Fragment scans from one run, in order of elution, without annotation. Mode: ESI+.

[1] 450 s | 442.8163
```
85.1037,40
87.0512,38
88.9192,45
89.0594,82
91.0652,40
98.9740,46
107.0596,42
109.0635,40
113.1313,46
133.0863,60
151.0952,63
177.1125,49
188.1033,46
211.2403,51
215.0870,45
232.1296,100
254.1498,72
255.2674,45
269.2447,40
286.2893,45
289.1640,83
293.7265,62
313.0484,48
329.6653,42
333.1829,54
361.3301,51
434.3094,62
437.2465,95
```

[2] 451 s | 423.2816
```
89.0617,44
133.0872,44
141.1621,35
166.0863,46
173.1301,45
177.1108,42
197.0855,27
264.1478,24
269.1002,27
289.1497,40
290.9846,32
307.6693,32
347.2452,32
350.2353,24
394.2166,41
399.2582,32
407.3487,37
418.3832,18
419.2513,27
421.2109,32
421.2722,24
423.2844,100
```

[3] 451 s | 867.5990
```
111.0773,9
134.0885,10
175.1114,7
211.2253,7
223.1426,8
235.1518,8
239.0954,12
244.0384,7
249.0351,7
263.1777,9
440.3554,7
487.3616,12
496.9308,6
586.3615,7
598.0262,8
602.4075,7
625.6442,8
680.4576,9
727.4395,7
761.5396,9
827.8259,11
847.3929,8
847.6191,9
863.6255,8
863.7612,10
864.4871,7
865.4711,7
867.5962,100
```

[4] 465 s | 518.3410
```
81.0674,11
85.1042,13
89.0607,11
133.0835,12
195.1318,11
197.0672,10
217.1166,16
218.1007,15
269.2424,11
284.1749,12
305.1335,12
305.1753,12
313.2751,10
315.2628,10
321.2526,10
331.1761,10
333.1870,24
366.2677,11
377.2161,11
377.2480,12
386.2684,13
395.2280,15
414.2899,9
443.2422,17
454.7368,11
515.4208,12
516.4054,19
518.3472,100
```

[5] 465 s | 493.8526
```
85.1042,44
89.0600,62
97.1071,36
133.0846,67
133.1110,38
134.0916,35
177.1112,100
215.0820,34
221.1346,39
233.0630,32
261.1319,32
283.1786,45
289.1482,33
297.1437,34
344.2554,40
373.2159,68
374.2111,33
400.8022,35
419.2418,34
421.2529,42
437.2462,31
457.7953,32
460.2914,36
471.3374,65
485.3328,82
485.3641,36
485.8623,47
486.8405,35
```

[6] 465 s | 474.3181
```
89.0603,12
117.0950,14
133.0858,39
177.0994,10
177.1211,19
209.1364,16
231.0486,12
233.0721,11
251.0174,11
251.0437,21
254.1317,12
277.1620,14
303.1886,10
307.0568,13
307.1083,40
326.1254,10
327.2016,11
341.2690,11
351.1956,20
363.1698,13
375.3561,11
377.2065,11
439.3474,12
449.2032,11
463.3279,12
463.8375,20
472.3805,22
474.3195,100
```

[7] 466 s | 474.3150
```
85.1059,44
89.0614,61
97.0991,40
99.1150,33
109.1032,36
115.0758,37
141.1627,32
173.0785,40
177.1140,41
210.1221,35
233.1234,36
243.1320,33
251.0517,64
254.1376,48
256.1927,38
265.1631,51
323.0966,35
351.2029,33
361.2989,47
364.1929,43
377.2175,53
401.1365,37
419.2346,100
420.2410,53
421.2333,42
463.8378,59
471.3619,59
472.3639,54
```

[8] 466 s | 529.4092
```
87.0458,10
89.0622,11
124.9946,9
129.0864,9
135.0478,11
165.8306,11
219.1339,6
239.1520,9
259.1368,9
267.1547,6
383.3301,6
421.2374,13
449.3819,11
449.4305,6
450.3427,8
450.3798,8
489.2959,10
493.3437,7
496.3296,10
500.6736,8
509.4276,9
511.2002,7
524.2181,6
526.9575,4
529.4109,100
```

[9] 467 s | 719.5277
```
117.0927,7
136.0866,11
151.1063,8
175.9117,5
195.1148,6
204.1833,5
235.1315,7
263.1273,4
269.1897,7
291.2171,6
295.0837,5
369.1464,7
389.2953,10
405.2874,7
407.3306,4
469.2981,4
469.3499,6
551.3700,5
559.2274,6
606.3319,7
629.3387,8
642.5109,4
662.8719,8
716.3937,7
717.4442,7
717.4974,8
717.8816,7
719.5326,100
```

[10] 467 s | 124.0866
```
123.0916,17
124.0375,30
124.0870,100
```

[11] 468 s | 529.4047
```
89.0637,10
97.1046,27
193.0914,17
238.8771,24
239.1481,17
240.1469,10
282.6949,5
335.1547,12
343.3158,10
344.3165,17
369.1413,15
376.3542,11
409.3332,17
421.3095,13
421.8452,17
430.3297,24
449.3861,56
450.3799,23
451.3857,16
453.9152,10
463.3918,20
464.9922,18
486.6678,34
526.1742,10
527.3809,27
529.4058,100
```

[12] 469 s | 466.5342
```
117.0924,15
157.1280,27
202.2126,15
214.2523,19
235.0728,11
272.1935,22
283.1606,12
286.9500,22
303.8985,22
317.1595,9
320.2347,15
341.1608,18
384.3200,14
395.7609,19
396.1968,12
427.7230,24
430.3011,22
446.3483,22
449.3743,18
450.6967,18
454.2423,15
466.5356,100
```

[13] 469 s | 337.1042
```
231.8717,12
233.1106,18
301.8260,5
309.1108,15
335.1768,29
335.3373,11
337.1056,100
```

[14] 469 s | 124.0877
```
121.9912,14
124.0878,100
```

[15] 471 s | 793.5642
```
133.0829,4
175.1355,5
180.9789,4
183.1017,4
235.1187,4
244.8609,5
283.1104,7
307.2440,4
317.0213,4
328.2060,4
367.1432,4
397.1687,4
493.3601,3
499.2919,5
574.8892,3
585.4324,3
636.4764,5
673.4902,11
713.4525,4
728.4673,4
757.1291,4
770.9346,4
784.8704,4
789.5749,4
789.5900,6
790.3419,5
791.5367,4
793.5665,100
```

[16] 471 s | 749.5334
```
101.0712,4
141.1600,3
172.9863,4
233.0802,4
239.0774,3
241.0924,3
327.1389,3
333.1674,3
339.2068,3
383.2628,3
423.2906,3
428.7369,3
436.9070,3
453.3430,3
469.3314,3
581.8193,3
629.4692,3
630.4575,3
642.9539,3
648.4901,5
669.4802,3
690.4384,3
745.5955,3
746.5823,3
747.5319,3
747.6898,3
747.8096,3
749.5424,100
```

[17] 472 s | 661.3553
```
115.0775,7
240.0821,7
257.1106,9
262.1227,7
281.0999,8
281.2669,7
284.1331,8
287.1286,8
301.1722,7
309.1281,7
339.2468,8
415.3058,6
435.2307,10
453.3341,7
471.3479,8
497.3798,7
541.4044,19
557.3996,9
562.3662,7
564.3799,6
582.4564,7
587.3946,6
590.2021,7
624.0370,9
627.0305,6
659.3723,6
659.4745,8
661.3569,100
```

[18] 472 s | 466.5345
```
133.0851,14
181.0886,13
214.1181,12
227.1320,10
233.8986,13
242.2841,10
299.0712,12
334.2584,11
366.6851,12
395.2774,12
400.3656,8
404.3683,13
413.2305,7
429.2769,8
430.8752,14
437.2356,15
439.2575,9
447.3078,11
449.3655,7
449.3993,9
461.5075,7
464.2925,16
466.5341,100
```

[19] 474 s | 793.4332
```
117.0922,7
128.1508,5
175.1305,10
239.0894,6
243.1713,8
251.0853,8
256.1725,7
291.2192,12
317.0278,5
464.9962,5
465.3570,6
559.2862,6
618.3336,6
639.1057,7
655.2106,6
673.4896,24
674.4845,6
675.5162,10
690.7041,6
692.4993,12
693.4996,14
758.6575,7
763.9820,6
777.5385,5
789.5458,6
791.0630,6
791.5391,9
793.4318,100
```

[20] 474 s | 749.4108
```
191.1288,4
240.1128,6
290.0615,4
293.2551,5
299.1501,5
313.1781,4
340.2928,4
345.1149,4
363.2228,4
378.2300,4
425.3246,4
426.7509,4
456.3067,5
491.2119,5
526.3017,5
600.3664,4
629.4588,16
630.4672,10
631.4761,4
646.4630,4
649.4681,5
661.3394,5
669.5255,5
731.9910,4
745.3217,6
747.5184,8
747.6777,4
749.4062,100
```

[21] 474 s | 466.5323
```
175.1484,9
191.0076,11
213.1661,12
215.2618,13
237.2177,9
242.8454,11
282.0287,12
309.1839,14
359.1844,6
398.2801,16
404.3560,7
435.2346,8
450.3325,3
461.8152,7
463.9260,7
466.5369,100
```

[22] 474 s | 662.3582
```
80.9432,27
97.1065,28
113.1310,23
130.0424,22
219.0652,20
234.1513,20
243.1123,17
253.0203,19
265.1068,15
287.1505,27
301.0130,19
342.8102,19
362.2746,15
427.2983,19
447.2906,23
466.5434,17
475.1991,18
494.5765,20
496.2343,19
516.0814,18
541.3992,26
552.7308,20
580.3685,18
581.3858,15
581.4245,19
621.4177,17
658.5129,18
662.3557,100
```

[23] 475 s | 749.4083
```
117.0706,6
147.1031,5
177.1094,4
252.2036,5
309.1803,5
323.0629,4
329.2272,4
338.1067,5
360.0265,4
367.7190,4
382.3270,4
397.2672,5
496.2608,4
531.2841,5
537.9608,4
549.3649,4
565.5248,5
585.4246,6
629.4586,14
630.4586,7
631.4660,4
647.4715,4
648.4735,5
698.7689,5
728.4445,4
747.4777,4
747.5239,6
749.4094,100
```

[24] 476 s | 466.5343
```
177.0780,10
234.9508,8
242.2410,8
249.1457,7
276.9620,7
280.8833,10
309.2825,6
321.2728,9
381.2771,7
429.3310,6
441.3265,12
441.4771,2
462.5353,4
463.3280,7
464.0528,6
464.3703,4
466.5352,100
```

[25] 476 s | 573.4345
```
149.0955,5
179.1031,6
184.8872,6
213.1142,7
239.1360,5
299.2954,6
309.2615,4
337.1011,3
343.0210,9
363.1742,6
365.1389,7
412.7777,5
453.3546,7
481.0001,7
493.4216,4
510.3168,7
524.6775,7
527.9899,6
533.2654,5
533.3160,4
540.3433,4
554.4656,6
555.4460,4
563.7656,4
569.4256,4
570.2718,5
570.4002,5
573.4353,100
```

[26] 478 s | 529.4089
```
85.1059,16
149.0181,14
188.0667,4
207.0361,12
209.9057,15
224.1235,17
227.1688,18
234.1432,12
250.1469,15
285.0278,17
292.1559,21
299.3030,25
325.2300,10
353.8278,14
355.0800,20
363.1295,16
365.1588,18
370.7552,5
409.3024,13
425.3141,10
449.3081,14
495.8417,14
510.3810,13
512.6511,12
527.3233,12
529.4081,100
```

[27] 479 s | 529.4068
```
90.0912,6
116.0819,7
224.0726,8
239.1487,5
272.1776,7
282.0564,5
286.0505,6
287.1934,5
299.0581,4
313.1897,7
320.8379,5
377.3255,6
391.9793,4
394.7956,3
424.1112,6
446.7068,6
449.2316,6
450.3804,7
489.8286,10
496.3202,7
509.3372,3
509.4047,4
527.3868,5
529.4097,100
```

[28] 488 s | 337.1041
```
195.0668,17
337.1038,100
```

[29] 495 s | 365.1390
```
185.0114,17
221.0770,18
306.1832,24
310.2458,20
339.1696,20
342.0879,19
352.2621,25
363.2532,18
365.1362,100
```

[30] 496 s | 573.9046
```
89.0373,57
89.0595,74
97.0947,53
133.0859,62
205.1426,57
233.0616,72
245.0475,70
251.1327,53
253.2357,74
253.2833,51
267.1601,55
283.1782,92
377.2098,53
391.1111,60
421.2438,51
436.9272,55
442.3680,72
523.2770,57
531.3439,53
543.3898,92
555.4028,53
563.4053,57
563.9371,79
565.3974,57
565.9046,60
571.4269,57
571.9317,68
573.9094,100
```

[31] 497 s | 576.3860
```
133.0841,14
165.1053,12
232.1389,18
235.1066,20
247.0567,10
261.1342,16
293.2080,15
303.1286,12
309.2021,11
327.3734,12
329.1847,12
331.1678,16
333.1785,11
347.1683,14
380.7448,14
411.0925,19
421.1345,10
463.2536,19
520.4123,16
522.2311,14
532.6726,19
543.3939,20
573.2912,14
573.3914,10
573.9113,23
576.3870,100
```

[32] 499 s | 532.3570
```
87.0344,13
89.0599,15
97.0987,17
127.1542,9
133.0866,20
155.1769,11
177.1149,11
193.1413,10
199.0926,9
253.2835,9
265.1492,9
279.7094,15
331.1745,12
333.1966,16
373.2198,11
385.3707,11
395.2272,26
395.4874,10
457.3244,17
463.2632,9
486.3560,13
516.3171,11
521.3650,14
522.8630,10
525.3021,12
529.8855,10
530.3394,11
532.3578,100
```

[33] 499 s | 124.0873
```
122.8768,7
123.0458,15
123.0778,17
123.9609,12
124.0319,12
124.0518,16
124.0870,100
124.1317,14
```

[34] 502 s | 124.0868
```
106.1424,9
124.0868,100
```

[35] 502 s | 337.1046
```
114.0884,13
126.1300,13
175.9559,11
179.1055,8
219.0329,13
254.2574,9
288.9164,6
293.1496,8
300.3709,3
318.8924,12
319.2801,4
321.3177,11
335.1852,13
337.1040,100
```

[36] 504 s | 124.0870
```
85.9199,3
124.0873,100
```

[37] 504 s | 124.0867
```
75.9438,8
83.0606,9
124.0891,100
```

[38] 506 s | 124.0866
```
123.0363,7
123.0925,13
124.0870,100
```

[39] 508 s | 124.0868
```
123.0911,5
124.0363,11
124.0865,100
124.1095,12
```

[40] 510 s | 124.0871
```
123.0956,16
124.0386,13
124.0867,100
```

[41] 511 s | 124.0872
```
95.0784,9
124.0864,100
```

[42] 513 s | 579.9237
```
101.0947,44
115.0706,52
115.1105,100
173.1138,70
173.1524,50
174.1556,98
175.1317,50
231.1948,58
233.1809,92
241.1932,80
243.1736,56
244.8877,54
254.1166,48
299.3282,60
375.1906,50
447.7482,50
485.2653,48
540.3913,50
563.3655,48
564.5951,54
571.4059,46
571.9201,48
576.8887,64
```

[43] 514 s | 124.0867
```
123.0954,8
123.9649,8
124.0870,100
124.1235,8
```

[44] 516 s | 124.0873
```
93.9518,11
124.0873,100
```

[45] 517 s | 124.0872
```
123.0902,21
124.0424,17
124.0871,100
124.1141,15
```

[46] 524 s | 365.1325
```
114.8942,23
151.0988,19
284.2446,29
285.0375,12
309.8961,13
347.1723,24
363.2126,18
365.1367,100
```

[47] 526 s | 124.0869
```
107.0598,4
124.0876,100
```

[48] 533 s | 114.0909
```
113.0785,23
114.0902,100
```

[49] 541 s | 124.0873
```
123.0584,5
123.0935,20
124.0368,5
124.0561,5
124.0870,100
124.1256,5
```

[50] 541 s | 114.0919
```
96.0774,29
114.0919,100
```

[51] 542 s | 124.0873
```
83.0604,3
124.0870,100
```

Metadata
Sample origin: Homo sapiens
Instrument: maXis
Time: Week 8
Clinical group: healthy
Method: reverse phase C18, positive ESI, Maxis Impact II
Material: skin swab, upper back
Study: Lululemon clothes study
